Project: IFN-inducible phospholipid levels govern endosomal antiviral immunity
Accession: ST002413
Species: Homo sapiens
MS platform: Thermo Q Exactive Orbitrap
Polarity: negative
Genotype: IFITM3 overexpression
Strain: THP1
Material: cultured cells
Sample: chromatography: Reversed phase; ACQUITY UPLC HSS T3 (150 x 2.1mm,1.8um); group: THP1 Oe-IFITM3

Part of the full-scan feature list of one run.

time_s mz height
660 190.8593 4.3e4
660 192.8564 2.9e4
660 841.5254 2.1e4
660 790.5274 2.0e4
660 198.9043 2.0e4
660 383.1453 1.8e4
660 165.8370 1.8e4
660 818.5964 1.4e4
660 189.0169 1.3e4
660 206.0073 1.2e4
660 265.0123 1.0e4
660 257.9256 9.6e3
660 706.5586 7.9e3
661 1179.7425 8.0e4
661 928.5277 2.7e4
661 852.5852 2.3e4
661 951.5640 2.0e4
661 174.8286 1.8e4
661 411.1669 1.6e4
661 163.8400 1.4e4
661 643.3798 7.7e3
663 799.5536 3.9e4
663 991.5634 2.6e4
663 664.4378 2.2e4
663 439.2855 1.1e4
663 266.1524 1.1e4
663 249.1538 9.7e3
663 225.1501 9.7e3
663 299.1603 9.0e3
663 437.1097 8.9e3
663 524.0955 8.8e3
664 842.5608 3.3e4
664 501.3760 1.8e4
664 778.5063 1.7e4
664 162.9341 1.0e4
664 1305.9573 9.6e3
666 733.5057 8.7e4
666 895.5745 6.6e4
666 793.5266 4.7e4
666 856.5761 1.8e4
666 881.5595 1.5e4
666 411.0958 1.3e4
666 202.9398 1.1e4
666 571.3385 9.6e3
667 826.5650 2.1e4
667 686.4794 1.9e4
667 481.1258 1.3e4
667 879.6098 1.2e4
667 840.5805 1.2e4
667 932.5173 9.9e3
668 801.5691 9.9e4
668 759.5220 4.2e4
668 382.1321 3.6e4
668 421.2048 2.6e4
668 868.5764 2.3e4
668 309.1543 2.3e4
668 803.5712 2.2e4
668 761.5377 2.0e4
668 397.1497 1.6e4
668 246.8958 1.1e4
670 728.5632 6.8e4
670 819.5425 5.4e4
670 818.5576 3.5e4
670 519.1514 2.2e4
670 816.5429 1.3e4
670 541.3079 1.0e4
671 151.0507 1.4e4
671 190.0985 1.3e4
673 993.5737 9.2e4
673 820.5771 7.2e4
673 996.5474 7.1e4
673 979.5575 6.5e4
673 754.5058 5.9e4
673 969.5184 4.5e4
673 834.5892 3.5e4
673 787.5529 3.2e4
673 1049.5588 3.0e4
673 766.5311 2.5e4
673 1055.5078 2.0e4
673 1011.4963 1.9e4
673 759.6219 1.0e4
674 411.3494 9.3e4
674 985.4786 6.3e4
674 425.3652 6.1e4
674 802.5704 5.0e4
674 1035.5445 4.9e4
674 544.2821 4.6e4
674 1002.4917 4.6e4
674 886.4662 4.4e4
674 1197.7268 3.5e4
674 844.5766 3.1e4
674 886.6291 3.1e4
674 1001.4991 2.8e4
674 886.4838 2.6e4
674 1211.7479 2.4e4
674 1052.5309 2.1e4
674 646.2967 2.1e4
674 353.2174 1.3e4
674 283.2290 1.2e4
674 311.1511 1.1e4
